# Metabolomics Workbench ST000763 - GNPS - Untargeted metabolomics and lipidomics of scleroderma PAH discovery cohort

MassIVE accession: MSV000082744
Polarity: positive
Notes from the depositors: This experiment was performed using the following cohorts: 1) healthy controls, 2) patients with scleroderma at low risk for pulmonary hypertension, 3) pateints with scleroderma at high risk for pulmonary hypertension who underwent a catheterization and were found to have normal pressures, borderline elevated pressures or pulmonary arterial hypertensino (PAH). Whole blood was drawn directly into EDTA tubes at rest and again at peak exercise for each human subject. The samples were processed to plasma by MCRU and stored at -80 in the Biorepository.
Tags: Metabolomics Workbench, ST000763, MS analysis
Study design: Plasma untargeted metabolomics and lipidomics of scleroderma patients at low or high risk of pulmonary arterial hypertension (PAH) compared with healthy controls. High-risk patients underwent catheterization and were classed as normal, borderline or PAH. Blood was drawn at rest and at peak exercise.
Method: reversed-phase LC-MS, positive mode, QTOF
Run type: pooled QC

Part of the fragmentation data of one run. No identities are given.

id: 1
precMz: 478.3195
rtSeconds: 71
327.2345;2% 337.2719;65%
478.3153;100%
$$$$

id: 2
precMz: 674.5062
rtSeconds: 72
131.0657;1% 133.0813;2%
133.0900;1% 177.1095;4%
378.2030;2% 491.3221;4%
498.1350;3% 503.3039;12%
511.1549;2% 557.1664;3%
575.2300;11% 601.2592;3%
614.1592;6% 614.1829;7%
614.2028;6% 614.2812;14%
616.1733;21% 616.1993;6%
657.3554;4% 657.4550;7%
657.4872;11% 674.5085;100%
$$$$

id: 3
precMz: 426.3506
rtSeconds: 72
55.0586;4% 83.0895;17%
88.1106;5% 100.1126;100%
133.0634;21% 134.0663;3%
152.0809;7% 291.1623;5%
426.3517;99%
$$$$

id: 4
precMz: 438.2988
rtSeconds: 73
100.1137;37% 257.9703;8%
305.2440;9% 403.3273;23%
421.3443;57% 438.2935;100%
$$$$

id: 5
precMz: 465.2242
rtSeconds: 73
133.0640;3% 257.0463;6%
392.1131;6% 405.1630;23%
405.1774;12% 448.1744;2%
465.2214;100%
$$$$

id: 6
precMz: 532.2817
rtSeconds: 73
100.1132;3% 104.1058;5%
133.0632;2% 184.0753;6%
433.1065;15% 473.2104;22%
514.2886;2% 532.2758;100%
$$$$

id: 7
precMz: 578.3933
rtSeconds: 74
184.0727;16% 451.1680;4%
502.3246;4% 520.3386;100%
561.2758;3% 578.3949;14%
$$$$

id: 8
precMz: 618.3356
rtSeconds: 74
104.1063;16% 162.9441;5%
222.0188;4% 240.0979;4%
282.0422;4% 296.0529;5%
319.1927;28% 439.1938;14%
443.1875;9% 455.1852;38%
499.1468;7% 499.2200;17%
500.1634;4% 502.2625;50%
519.2298;5% 520.3494;5%
558.2818;100% 559.1699;31%
560.2909;4%
$$$$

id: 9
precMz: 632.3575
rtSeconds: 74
59.0673;2% 100.1174;2%
119.0882;7% 498.1619;8%
526.1510;2% 533.2546;13%
533.2921;20% 542.1334;5%
542.1443;3% 545.3143;16%
570.1513;18% 570.1754;8%
572.1546;5% 573.1408;2%
573.1628;3% 614.1522;29%
632.3561;100%
$$$$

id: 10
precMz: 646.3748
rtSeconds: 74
83.0850;1% 100.1132;9%
104.1086;2% 133.0616;5%
133.0716;1% 279.1232;2%
413.1984;13% 547.2592;15%
584.3012;9% 585.1920;12%
586.2731;11% 646.3688;100%
$$$$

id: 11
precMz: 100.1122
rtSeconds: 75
53.0415;4% 55.0577;100%
83.0878;72% 100.1148;68%
$$$$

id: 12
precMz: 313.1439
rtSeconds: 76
91.0544;47% 149.0222;100%
205.0847;29% 313.1476;50%
$$$$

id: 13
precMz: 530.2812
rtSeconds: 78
83.0869;3% 88.0738;2%
88.0804;1% 88.1152;3%
100.1128;39% 231.1049;1%
249.1138;4% 281.2436;4%
317.2710;2% 330.2780;2%
389.2654;21% 431.1747;6%
495.4259;2% 530.2828;100%
$$$$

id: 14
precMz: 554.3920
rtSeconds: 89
184.0734;21% 478.3284;7%
496.3400;100% 554.3943;12%
$$$$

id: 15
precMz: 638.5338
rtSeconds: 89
100.1124;15% 184.0714;24%
419.2026;8% 475.2289;6%
478.2595;14% 496.3383;45%
534.2855;75% 560.3657;6%
578.3242;17% 578.3771;9%
580.3398;5% 580.3762;5%
638.5276;100%
$$$$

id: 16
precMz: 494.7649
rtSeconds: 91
125.0073;9% 183.0509;45%
184.0689;23% 184.0778;45%
477.3294;73% 478.3352;100%
$$$$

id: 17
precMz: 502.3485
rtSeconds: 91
89.0627;2% 104.1088;4%
161.0152;7% 189.1620;2%
291.2315;2% 313.2785;9%
359.2087;4% 361.2788;17%
399.2468;4% 443.2784;44%
484.2741;2% 485.2779;2%
485.3058;4% 485.3513;15%
502.3534;100%
$$$$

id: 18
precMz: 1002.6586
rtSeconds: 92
459.2409;1% 478.3310;1%
496.3406;11% 510.3537;1%
518.3208;6% 534.3049;2%
991.6710;31% 1002.6574;100%
$$$$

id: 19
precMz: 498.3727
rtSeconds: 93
86.0977;6% 104.1074;25%
105.1106;9% 106.1126;3%
124.9992;7% 184.0730;100%
185.0757;46% 186.0774;36%
315.2818;5% 421.2612;3%
480.3347;59% 496.7622;3%
$$$$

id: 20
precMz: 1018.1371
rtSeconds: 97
104.1078;3% 184.0731;12%
478.3261;5% 496.3392;40%
497.3437;2% 504.3402;4%
522.3557;37% 625.4486;2%
1014.8634;1% 1018.1341;100%
$$$$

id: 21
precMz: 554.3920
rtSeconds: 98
184.0732;14% 478.3313;7%
496.3404;100% 554.3940;13%
$$$$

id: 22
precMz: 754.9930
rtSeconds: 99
184.0709;9% 459.2537;24%
478.3280;7% 496.3405;75%
518.3192;100% 754.9927;55%
$$$$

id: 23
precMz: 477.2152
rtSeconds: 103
82.9915;3% 117.0102;5%
147.0194;5% 159.0204;4%
165.0297;13% 183.0424;20%
211.0499;3% 229.0045;57%
379.1136;12% 435.1678;100%
477.2192;48%
$$$$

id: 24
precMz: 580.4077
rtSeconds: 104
184.0732;14% 504.3464;7%
522.3561;100% 580.4096;12%
$$$$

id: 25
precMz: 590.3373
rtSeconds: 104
100.1130;7% 165.0334;3%
183.0403;10% 229.0035;31%
379.1109;14% 435.1707;100%
491.2340;50% 590.3393;68%
$$$$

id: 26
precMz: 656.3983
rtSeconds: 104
100.1129;5% 119.0846;4%
239.1032;2% 271.1447;1%
403.1985;3% 405.1933;3%
421.1983;5% 421.2173;2%
423.2171;1% 557.2781;6%
557.2997;8% 596.2717;12%
620.2468;2% 639.2783;12%
639.3145;3% 656.3970;100%
$$$$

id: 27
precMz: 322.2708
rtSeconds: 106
250.1613;2% 305.2422;14%
305.2681;3% 322.2743;100%
$$$$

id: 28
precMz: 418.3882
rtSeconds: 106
83.0893;7% 100.1134;100%
358.1696;41% 401.2597;6%
401.2880;6% 401.3134;12%
401.3686;3%
$$$$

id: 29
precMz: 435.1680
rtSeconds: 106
83.0499;3% 117.0121;3%
147.0235;11% 159.0253;3%
165.0315;20% 183.0401;27%
198.9865;3% 229.0007;64%
379.1013;18% 435.1711;100%
$$$$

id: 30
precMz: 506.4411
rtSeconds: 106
83.0862;1% 100.1127;30%
104.1132;5% 402.2400;2%
506.4370;100%
$$$$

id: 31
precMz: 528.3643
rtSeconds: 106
104.1084;5% 161.0200;3%
289.2721;2% 339.2882;7%
345.2954;3% 353.1192;2%
425.2610;8% 469.2898;48%
487.1967;7% 511.4082;2%
528.3638;100%
$$$$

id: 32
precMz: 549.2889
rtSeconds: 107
59.0635;11% 119.0837;1%
184.0717;12% 240.0996;1%
435.1792;1% 437.1769;3%
437.1984;4% 491.2300;2%
504.3707;1% 549.2880;100%
$$$$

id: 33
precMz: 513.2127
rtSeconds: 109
250.9861;6% 457.1510;100%
513.2142;37%
$$$$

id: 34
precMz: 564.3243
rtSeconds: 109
83.0865;2% 100.1127;16%
119.0867;3% 133.0663;1%
197.0734;2% 216.1753;2%
220.1236;8% 223.1492;5%
225.0654;2% 235.1484;45%
237.1651;9% 281.1096;3%
313.1366;7% 331.1453;23%
339.2527;3% 340.2560;3%
413.1976;4% 465.2184;14%
547.2772;3% 562.5359;2%
564.3237;100%
$$$$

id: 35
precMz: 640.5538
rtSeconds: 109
83.0868;1% 100.1124;26%
127.1098;2% 184.0762;1%
263.2389;1% 281.2507;3%
299.2553;1% 317.2664;3%
415.2144;1% 500.3210;1%
522.3463;1% 541.4732;1%
577.4625;1% 577.4901;5%
580.3236;2% 580.3514;1%
580.3970;4% 640.5514;100%
$$$$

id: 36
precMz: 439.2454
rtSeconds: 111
91.0570;3% 133.0628;3%
135.0826;5% 207.1010;10%
239.1514;6% 263.1293;8%
319.1960;100% 320.1999;6%
379.2060;5% 379.2203;11%
$$$$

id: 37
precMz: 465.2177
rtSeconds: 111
119.0849;26% 131.0867;6%
143.0890;6% 147.0344;3%
195.0391;6% 197.0759;27%
205.1072;4% 206.1161;6%
213.0586;26% 220.1249;44%
223.1502;30% 223.1616;6%
225.0614;11% 235.1487;100%
237.1623;38% 259.0139;30%
259.0277;4% 281.0943;4%
281.1008;13% 281.1111;5%
313.1401;20% 331.1438;57%
465.2215;35%
$$$$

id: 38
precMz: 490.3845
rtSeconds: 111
83.0891;5% 100.1124;63%
391.2891;16% 445.2362;100%
473.1933;35% 473.3637;18%
$$$$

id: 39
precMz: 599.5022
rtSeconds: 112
319.1947;100% 470.2281;5%
510.3553;4% 512.3745;4%
526.3026;5%
$$$$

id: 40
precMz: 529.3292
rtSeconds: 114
86.0972;2% 104.1083;14%
162.9443;3% 234.9108;1%
316.9519;5% 327.2907;4%
328.1939;5% 328.2130;1%
329.2005;6% 330.2315;15%
346.9525;4% 445.1850;3%
445.2043;1% 469.1854;1%
473.1381;26% 473.1635;3%
492.3514;28% 499.7961;6%
511.4162;2% 529.3262;100%
$$$$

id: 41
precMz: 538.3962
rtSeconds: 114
74.0991;4% 100.1108;14%
104.1054;7% 213.0507;4%
231.0063;11% 240.0937;10%
259.0121;44% 409.1308;13%
436.1573;7% 437.1627;21%
437.1866;13% 439.2397;7%
439.2682;8% 465.1718;18%
467.3773;5% 467.3955;9%
478.1919;43% 480.3478;100%
485.2617;7% 485.4007;24%
497.1791;5% 503.4137;45%
521.1831;26% 521.2476;18%
521.4204;51% 532.3442;12%
538.3921;17% 538.4037;4%
$$$$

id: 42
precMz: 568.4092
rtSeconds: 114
184.0735;13% 492.3461;7%
510.3567;100% 568.4063;13%
$$$$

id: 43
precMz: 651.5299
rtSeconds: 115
59.0635;20% 143.1454;31%
163.1055;6% 184.0723;38%
219.1786;34% 468.1602;19%
473.2387;5% 539.2048;5%
595.2658;100%
$$$$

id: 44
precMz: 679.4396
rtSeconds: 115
100.1153;4% 101.1149;1%
104.1101;1% 184.0680;2%
503.1464;3% 510.3420;5%
576.1940;4% 580.2310;3%
617.1702;1% 618.1865;4%
619.1737;14% 619.1946;4%
619.2845;8% 619.3267;1%
621.3867;1% 679.4366;100%
$$$$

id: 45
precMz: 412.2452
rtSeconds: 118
83.0863;36% 100.1129;100%
325.2804;11%
$$$$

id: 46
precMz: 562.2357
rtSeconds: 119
55.0585;2% 74.0993;14%
100.1122;59% 545.2867;12%
562.2395;100%
$$$$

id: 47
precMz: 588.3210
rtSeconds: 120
83.0871;1% 100.1133;18%
244.9966;1% 321.0294;1%
377.0914;5% 433.1538;36%
489.2197;1% 532.2598;2%
588.3224;100%
$$$$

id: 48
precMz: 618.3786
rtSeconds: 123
88.0768;25% 88.1132;52%
119.0856;32% 133.0647;8%
263.1267;14% 307.1181;5%
397.2010;17% 411.1829;7%
531.2739;100%
$$$$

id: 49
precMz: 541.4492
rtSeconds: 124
184.0683;26% 223.1787;25%
234.1977;4% 279.2259;14%
319.2365;15% 409.4023;6%
443.3228;12% 469.3980;24%
483.3555;24% 488.4142;46%
505.4000;6% 505.4251;93%
506.4225;24% 523.4393;100%
524.4403;89% 541.4573;73%
$$$$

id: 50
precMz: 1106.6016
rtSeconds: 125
531.2733;21% 576.3323;100%
618.3491;27% 1106.5959;4%
$$$$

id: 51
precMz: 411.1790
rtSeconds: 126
133.0636;35% 310.1672;26%
411.1799;100%
$$$$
